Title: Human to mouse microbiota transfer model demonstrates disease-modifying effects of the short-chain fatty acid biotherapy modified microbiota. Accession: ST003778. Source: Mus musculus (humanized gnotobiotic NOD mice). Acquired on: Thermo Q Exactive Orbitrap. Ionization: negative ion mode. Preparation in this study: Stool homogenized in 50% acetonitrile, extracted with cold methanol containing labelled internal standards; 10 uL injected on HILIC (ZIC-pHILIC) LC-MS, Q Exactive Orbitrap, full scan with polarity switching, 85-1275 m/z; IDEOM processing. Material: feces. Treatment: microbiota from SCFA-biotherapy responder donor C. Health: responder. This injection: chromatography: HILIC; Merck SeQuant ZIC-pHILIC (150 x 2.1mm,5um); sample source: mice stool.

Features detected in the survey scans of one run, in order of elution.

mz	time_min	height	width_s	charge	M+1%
195.032	7.58	9.8e5	5	-	-
262.072	7.59	2.5e6	8	-	-
300.109	7.59	2.3e6	10	-	-
260.058	7.59	1.9e6	8	-	-
389.165	7.59	1.8e6	7	-	-
349.092	7.59	1.7e6	5	-	-
286.093	7.61	2.6e6	9	-	-
171.103	7.61	2.5e6	15	-	-
228.051	7.61	2.5e6	10	-	-
287.128	7.61	2.5e6	4	-	-
235.028	7.61	2.4e6	9	-	-
231.135	7.61	2.4e6	13	-	-
161.082	7.61	2.4e6	9	-	-
355.102	7.61	2.3e6	6	-	-
365.233	7.61	2.3e6	5	-	-
480.309	7.61	2.1e6	5	-	-
348.109	7.61	2.1e6	7	-	-
462.298	7.61	2.0e6	5	-	-
244.082	7.61	2.0e6	29	-	-
306.098	7.61	1.9e6	6	-	-
336.109	7.61	1.9e6	7	-	-
421.160	7.61	1.8e6	8	-	-
275.077	7.61	1.8e6	12	-	-
235.061	7.61	1.7e6	7	-	-
639.156	7.61	1.7e6	17	-	-
234.024	7.61	1.7e6	6	-	-
233.093	7.61	1.6e6	5	-	-
352.103	7.61	1.6e6	8	-	-
377.087	7.61	1.4e6	7	-	-
265.072	7.61	1.4e6	7	-	-
235.082	7.61	1.3e6	11	-	-
255.099	7.61	1.1e6	6	-	-
233.046	7.61	1.1e6	9	-	-
182.082	7.62	2.5e6	7	-	-
212.093	7.62	2.5e6	6	-	-
504.177	7.62	2.5e6	7	1	41
327.217	7.62	2.4e6	6	-	-
214.072	7.62	2.3e6	49	-	-
265.145	7.62	2.3e6	6	-	-
379.102	7.62	2.3e6	6	-	-
153.056	7.62	2.3e6	8	-	-
225.077	7.62	2.2e6	7	-	-
180.066	7.62	2.2e6	6	-	-
200.093	7.62	2.2e6	7	-	-
197.093	7.62	2.1e6	6	-	-
273.135	7.62	2.1e6	7	-	-
334.093	7.62	2.1e6	8	-	-
349.202	7.62	2.1e6	9	-	-
349.140	7.62	2.0e6	7	-	-
119.017	7.62	2.0e6	8	-	-
422.266	7.62	2.0e6	6	-	-
318.066	7.62	1.9e6	8	-	-
233.103	7.62	1.9e6	5	-	-
167.035	7.62	1.9e6	8	-	-
128.035	7.62	1.8e6	10	-	-
139.040	7.62	1.8e6	11	-	-
409.223	7.62	1.8e6	5	-	-
253.083	7.62	1.7e6	6	-	-
260.092	7.62	1.7e6	5	-	-
339.107	7.62	1.7e6	7	-	-
354.118	7.62	1.6e6	7	-	-
359.125	7.62	1.6e6	7	-	-
294.148	7.62	1.6e6	5	-	-
396.129	7.62	1.6e6	7	-	-
237.077	7.62	1.6e6	9	-	-
246.099	7.62	1.5e6	8	-	-
115.040	7.62	1.5e6	9	-	-
301.056	7.62	1.4e6	10	-	-
340.104	7.62	1.4e6	9	-	-
320.114	7.62	1.4e6	12	-	-
201.115	7.62	1.4e6	9	-	-
183.066	7.62	1.3e6	14	-	-
137.024	7.62	1.2e6	10	-	-
267.087	7.62	1.2e6	9	-	-
277.072	7.62	1.2e6	14	-	-
218.047	7.62	1.2e6	6	-	-
276.054	7.62	1.1e6	10	-	-
292.083	7.64	2.6e6	7	-	-
201.077	7.64	2.5e6	5	-	-
285.112	7.64	2.5e6	3	-	-
350.125	7.64	2.5e6	7	-	-
248.057	7.64	2.5e6	5	-	-
263.070	7.64	2.5e6	6	-	-
227.104	7.64	2.5e6	5	-	-
266.067	7.64	2.4e6	9	-	-
261.113	7.64	2.4e6	8	-	-
247.119	7.64	2.4e6	14	-	-
213.040	7.64	2.4e6	11	-	-
208.062	7.64	2.4e6	7	-	-
337.093	7.64	2.3e6	8	-	-
256.082	7.64	2.3e6	13	-	-
195.086	7.64	2.3e6	7	-	-
503.335	7.64	2.3e6	14	-	-
303.607	7.64	2.3e6	6	-	-
131.071	7.64	2.3e6	5	-	-
376.104	7.64	2.3e6	7	-	-
322.129	7.64	2.3e6	5	-	-
124.040	7.64	2.3e6	12	-	-
366.118	7.64	2.3e6	6	-	-
327.100	7.64	2.2e6	5	-	-
357.119	7.64	2.2e6	4	-	-
247.082	7.64	2.2e6	12	-	-
149.072	7.64	2.2e6	7	-	-
284.078	7.64	2.1e6	6	-	-
512.267	7.64	2.1e6	5	-	-
313.092	7.64	2.0e6	6	-	-
450.224	7.64	2.0e6	8	-	-
204.091	7.64	2.0e6	4	-	-
305.088	7.64	2.0e6	9	-	-
209.082	7.64	2.0e6	8	-	-
236.093	7.64	2.0e6	5	-	-
192.067	7.64	1.9e6	6	-	-
284.114	7.64	1.8e6	9	-	-
394.114	7.64	1.8e6	8	-	-
363.180	7.64	1.8e6	8	-	-
157.051	7.64	1.8e6	8	-	-
273.099	7.64	1.8e6	7	-	-
222.077	7.64	1.8e6	8	-	-
141.019	7.64	1.7e6	10	-	-
299.150	7.64	1.7e6	5	-	-
367.102	7.64	1.7e6	9	-	-
304.069	7.64	1.7e6	8	-	-
293.151	7.64	1.7e6	14	-	-
261.135	7.64	1.6e6	6	-	-
528.264	7.64	1.6e6	5	-	-
273.170	7.64	1.6e6	6	-	-
170.046	7.64	1.6e6	9	-	-
145.051	7.64	1.6e6	18	-	-
189.031	7.64	1.6e6	9	-	-
230.075	7.64	1.6e6	9	-	-
297.061	7.64	1.6e6	9	-	-
592.225	7.64	1.6e6	10	-	-
272.114	7.64	1.5e6	6	-	-
217.108	7.64	1.5e6	11	-	-
227.139	7.64	1.5e6	12	-	-
360.109	7.64	1.4e6	9	-	-
359.077	7.64	1.3e6	9	-	-
278.103	7.64	1.3e6	8	-	-
215.092	7.64	1.3e6	8	-	-
301.093	7.64	1.3e6	10	-	-
547.278	7.64	1.3e6	6	-	-
213.087	7.64	1.2e6	8	-	-
305.067	7.64	1.2e6	8	-	-
203.083	7.64	1.2e6	10	-	-
131.035	7.64	1.1e6	9	-	-
126.056	7.64	1.1e6	8	-	-
475.129	7.65	2.5e6	5	-	-
466.292	7.65	2.4e6	7	-	-
289.093	7.65	2.3e6	12	-	-
365.135	7.65	2.3e6	10	-	-
258.098	7.65	2.2e6	8	-	-
351.217	7.65	2.2e6	9	-	-
581.279	7.65	2.2e6	5	-	-
367.212	7.65	2.2e6	10	-	-
281.066	7.65	2.1e6	9	-	-
343.102	7.65	2.1e6	8	-	-
194.078	7.65	2.1e6	10	-	-
240.088	7.65	2.1e6	10	-	-
303.072	7.65	2.0e6	10	-	-
186.023	7.65	2.0e6	9	-	-
413.083	7.65	1.9e6	8	-	-
207.086	7.65	1.9e6	9	-	-
171.066	7.65	1.8e6	10	-	-
299.075	7.65	1.8e6	9	-	-
339.156	7.65	1.7e6	10	-	-
183.030	7.65	1.7e6	6	-	-
211.072	7.65	1.7e6	16	-	-
266.103	7.65	1.7e6	6	-	-
229.144	7.65	1.7e6	9	-	-
214.108	7.65	1.7e6	12	-	-
123.045	7.65	1.6e6	10	-	-
328.103	7.65	1.6e6	11	-	-
354.065	7.65	1.5e6	7	-	-
353.087	7.65	1.5e6	9	-	-
310.129	7.65	1.4e6	8	-	-
276.087	7.65	1.4e6	9	-	-
316.083	7.65	1.3e6	6	-	-
357.081	7.65	1.1e6	7	-	-
170.082	7.67	2.5e6	10	-	-
224.608	7.67	2.3e6	8	-	-
341.087	7.67	2.0e6	12	-	-
182.046	7.67	1.9e6	9	-	-
219.033	7.67	1.7e6	5	-	-
306.157	7.67	1.5e6	7	-	-
376.997	7.67	1.4e6	4	-	-
283.065	7.67	1.3e6	10	-	-
101.024	7.67	1.2e6	5	-	-
175.061	7.68	2.5e6	10	-	-
144.066	7.68	1.9e6	17	-	-
176.038	7.68	1.9e6	4	-	-
210.041	7.68	1.8e6	8	-	-
289.166	7.68	1.7e6	24	-	-
231.087	7.68	9.8e5	7	-	-
255.051	7.70	1.8e6	11	-	-
254.134	7.70	1.2e6	9	-	-
245.103	7.70	1.0e6	6	-	-
87.050	7.70	1.0e6	5	-	-
285.098	7.70	8.6e5	11	-	-
233.067	7.71	2.5e6	15	-	-
171.030	7.71	2.2e6	19	-	-
285.041	7.71	9.1e5	11	-	-
87.051	7.74	8.9e5	4	-	-
178.026	7.74	8.2e5	7	-	-
549.237	7.74	7.9e5	11	-	-
217.035	7.74	7.2e5	8	-	-
177.077	7.74	6.9e5	6	-	-
281.114	7.74	5.9e5	16	-	-
340.139	7.74	4.5e5	13	-	-
345.098	7.76	2.1e6	17	-	-
315.108	7.76	9.7e5	9	-	-
219.123	7.76	8.5e5	17	-	-
219.078	7.76	6.6e5	10	-	-
127.004	7.76	5.7e5	5	-	-
363.127	7.76	5.5e5	15	-	-
405.118	7.76	5.1e5	12	-	-
509.218	7.76	5.0e5	5	-	-
309.145	7.77	7.5e5	14	-	-
383.098	7.77	3.7e5	7	-	-
249.088	7.79	1.7e6	13	-	-
134.061	7.79	7.1e5	11	-	-
274.093	7.79	6.7e5	25	-	-
134.037	7.79	6.2e5	10	-	-
381.138	7.79	4.4e5	5	-	-
205.035	7.79	4.0e5	11	-	-
217.017	7.79	3.7e5	6	-	-
116.072	7.79	3.4e5	7	-	-
166.014	7.80	9.2e5	12	-	-
265.107	7.80	8.4e5	12	-	-
190.072	7.80	8.0e5	12	-	-
218.067	7.80	6.6e5	14	-	-
256.094	7.80	6.6e5	13	-	-
492.127	7.80	4.8e5	13	-	-
190.018	7.82	1.4e6	14	-	-
251.103	7.82	6.7e5	22	-	-
158.046	7.82	3.9e5	12	-	-
245.058	7.83	9.3e5	10	-	-
181.069	7.83	7.4e5	18	-	-
228.033	7.83	7.3e5	15	-	-
137.035	7.83	5.6e5	14	-	-
138.019	7.83	4.2e5	11	-	-
298.129	7.83	4.0e5	17	-	-
152.072	7.83	3.5e5	6	-	-
197.013	7.83	3.3e5	5	-	-
333.191	7.83	3.2e5	8	-	-
247.544	7.85	4.6e5	6	-	-
356.134	7.85	3.7e5	10	-	-
265.082	7.85	3.4e5	5	-	-
430.135	7.85	3.0e5	5	-	-
491.125	7.86	2.2e6	14	-	-
165.020	7.86	3.5e5	5	-	-
287.126	7.86	2.8e5	14	-	-
227.092	7.86	2.8e5	10	-	-
165.041	7.88	1.8e6	12	-	-
349.152	7.88	1.5e6	23	1	19
165.074	7.88	7.5e5	12	-	-
234.088	7.88	7.0e5	22	-	-
363.146	7.88	4.9e5	11	-	-
207.066	7.88	4.9e5	23	-	-
206.075	7.88	3.7e5	6	-	-
248.093	7.88	3.2e5	8	-	-
188.093	7.89	1.9e6	38	-	-
187.038	7.89	1.0e6	12	-	-
207.077	7.89	3.0e5	8	-	-
224.103	7.89	2.5e5	10	-	-
129.056	7.91	1.7e6	14	-	-
253.108	7.91	1.2e6	15	-	-
189.056	7.91	6.0e5	13	-	-
233.045	7.91	3.9e5	8	-	-
453.100	7.91	3.7e5	15	-	-
453.215	7.91	3.6e5	13	-	-
677.495	7.91	3.3e5	24	-	-
191.036	7.91	2.8e5	13	-	-
240.060	7.92	8.5e5	16	-	-
283.264	7.92	8.0e5	59	-	-
256.236	7.92	7.1e5	103	-	-
415.178	7.92	5.3e5	19	-	-
169.098	7.92	5.3e5	31	-	-
182.037	7.92	5.1e5	14	-	-
305.044	7.92	3.9e5	12	-	-
332.122	7.94	2.0e6	17	-	-
227.076	7.94	1.4e6	23	-	-
554.139	7.94	8.3e5	19	-	-
183.077	7.94	5.6e5	16	-	-
397.171	7.94	4.7e5	14	-	-
164.072	7.94	4.0e5	26	-	-
179.082	7.94	3.9e5	7	-	-
291.049	7.94	3.4e5	15	-	-
271.059	7.94	2.8e5	9	-	-
282.252	7.95	8.0e5	53	-	-
153.067	7.95	6.5e5	25	-	-
280.094	7.95	5.5e5	19	-	-
240.099	7.95	4.2e5	31	-	-
473.363	7.95	3.5e5	13	-	-
219.051	7.95	3.3e5	10	-	-
288.156	7.97	6.8e5	31	-	-
106.042	7.97	5.1e5	9	-	-
174.049	7.97	4.9e5	14	-	-
299.092	7.97	4.5e5	31	-	-
174.097	7.97	4.5e5	23	-	-
297.097	7.97	4.4e5	14	-	-
201.023	7.97	4.4e5	10	-	-
233.032	7.97	4.0e5	10	-	-
332.062	7.97	3.8e5	11	-	-
179.043	7.97	3.6e5	8	-	-
435.176	7.97	3.3e5	15	-	-
164.035	7.97	2.9e5	5	-	-
364.103	7.98	4.5e5	42	-	-
217.061	7.98	2.7e5	11	-	-
262.086	8.00	1.0e6	16	-	-
414.087	8.00	5.9e5	15	-	-
123.056	8.00	5.2e5	18	-	-
128.072	8.00	3.2e5	5	-	-
113.035	8.00	3.2e5	7	-	-
218.093	8.00	2.9e5	17	-	-
401.107	8.00	2.7e5	5	-	-
301.056	8.01	1.9e6	14	-	-
238.035	8.01	1.2e6	12	-	-
266.089	8.01	6.8e5	12	-	-
221.012	8.01	6.5e5	14	-	-
277.217	8.01	6.1e5	98	-	-
309.109	8.01	4.7e5	8	-	-
140.072	8.01	4.0e5	29	-	-
275.059	8.01	4.0e5	10	-	-
315.167	8.01	2.8e5	6	-	-
137.024	8.01	2.7e5	7	-	-
237.041	8.03	1.6e6	20	-	-
190.037	8.03	1.5e6	13	-	-
139.003	8.03	1.1e6	33	-	-
274.075	8.03	9.7e5	37	-	-
326.088	8.03	5.4e5	24	-	-
333.028	8.03	5.1e5	55	-	-
251.113	8.03	3.2e5	12	-	-
156.060	8.03	3.0e5	13	-	-
296.077	8.03	3.0e5	7	-	-
177.067	8.03	2.7e5	7	-	-
437.156	8.03	2.7e5	24	-	-
125.900	8.04	1.0e6	146	-	-
373.111	8.04	4.1e5	21	-	-
359.146	8.04	3.8e5	14	-	-
384.130	8.04	3.7e5	9	-	-
172.040	8.04	3.6e5	12	-	-
282.029	8.04	3.5e5	9	-	-
421.160	8.04	3.1e5	18	-	-
199.072	8.06	6.8e5	36	-	-
152.986	8.06	6.1e5	12	-	-
320.134	8.06	4.5e5	21	-	-
314.088	8.06	4.4e5	21	-	-
286.129	8.06	4.4e5	9	-	-
116.050	8.06	4.3e5	13	-	-
412.124	8.06	3.6e5	56	-	-
433.161	8.06	2.8e5	20	-	-
144.045	8.07	2.0e6	14	-	-
230.076	8.07	1.2e6	22	-	-
267.135	8.07	5.9e5	33	-	-
263.023	8.07	5.1e5	18	-	-
231.077	8.07	5.0e5	30	-	-
201.088	8.07	3.8e5	48	-	-
375.156	8.07	3.6e5	12	-	-
403.123	8.07	3.6e5	15	-	-
225.007	8.07	3.5e5	5	-	-
177.040	8.07	3.4e5	13	-	-
358.198	8.07	3.4e5	13	-	-
306.116	8.07	3.4e5	8	-	-
595.129	8.07	3.4e5	24	-	-
310.129	8.07	3.3e5	14	-	-
218.075	8.07	2.9e5	6	-	-
114.056	8.09	2.0e6	42	-	-
610.235	8.09	1.0e6	18	1	36
258.145	8.09	9.1e5	50	-	-
131.037	8.09	5.7e5	12	-	-
335.125	8.09	3.4e5	5	-	-
210.043	8.09	3.2e5	11	-	-
215.066	8.09	2.8e5	7	-	-
220.062	8.09	2.7e5	4	-	-
265.071	8.09	2.4e5	8	-	-
184.109	8.11	2.3e6	13	-	-
675.389	8.11	1.3e6	25	-	-
190.033	8.11	1.2e6	12	-	-
379.097	8.11	7.2e5	14	-	-
293.151	8.11	3.3e5	7	-	-
221.057	8.11	2.7e5	10	-	-
209.012	8.12	1.8e6	41	-	-
210.088	8.12	1.6e6	15	-	-
305.613	8.12	9.0e5	14	-	-
193.017	8.12	8.4e5	14	-	-
111.020	8.12	8.2e5	13	-	-
245.012	8.12	5.8e5	23	-	-
351.181	8.12	4.7e5	16	-	-
615.390	8.12	4.5e5	23	-	-
359.097	8.12	4.0e5	32	-	-
321.145	8.12	4.0e5	18	-	-
206.013	8.14	2.1e6	14	-	-
217.119	8.14	1.3e6	44	-	-
247.028	8.14	4.6e5	34	-	-
257.114	8.14	3.8e5	27	-	-
186.077	8.15	2.6e6	70	-	-
280.236	8.15	1.3e6	87	-	-
227.067	8.15	1.1e6	29	-	-
211.098	8.15	4.7e5	18	-	-
205.035	8.15	4.1e5	15	-	-
